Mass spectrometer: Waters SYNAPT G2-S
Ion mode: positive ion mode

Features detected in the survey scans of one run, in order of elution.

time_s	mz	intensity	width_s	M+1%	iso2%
847	201.906	3.8e2	56	-	-
847	216.871	3.2e2	20	-	-
847	264.863	3.2e2	33	-	-
847	298.854	3.1e2	48	-	-
847	451.787	3.0e2	20	-	-
851	192.929	1.4e3	28	-	-
851	408.785	7.7e2	40	-	-
851	174.877	6.7e2	53	-	-
851	263.870	5.7e2	36	-	-
851	229.884	4.9e2	36	-	-
851	323.828	4.4e2	41	-	-
851	225.909	3.9e2	32	-	-
851	252.872	3.5e2	40	-	-
851	329.841	3.4e2	33	-	-
851	231.888	3.3e2	32	-	-
851	225.889	2.6e2	23	-	-
851	299.832	2.4e2	28	-	-
856	226.894	5.6e2	48	-	-
856	210.945	3.7e2	28	-	-
856	309.863	3.6e2	28	-	-
856	194.947	3.6e2	28	-	-
856	443.727	3.3e2	40	-	-
856	296.839	3.1e2	20	-	-
856	262.883	2.7e2	16	-	-
856	185.115	2.7e2	33	-	-
856	250.840	2.3e2	36	-	-
859	110.960	8.6e2	65	-	-
859	278.340	7.0e2	32	-	-
859	210.930	5.7e2	45	-	-
859	186.956	4.2e2	48	-	-
859	336.821	3.9e2	28	-	-
859	217.893	3.8e2	28	-	-
859	408.848	3.8e2	36	-	-
859	489.726	3.0e2	40	-	-
859	365.831	2.7e2	41	-	-
859	311.932	2.4e2	28	-	-
864	119.089	3.9e2	28	-	-
867	357.840	7.8e2	64	-	-
867	259.855	2.2e2	20	-	-
871	233.875	4.0e2	20	-	-
871	221.908	2.2e2	23	-	-
879	261.907	3.2e2	20	-	-
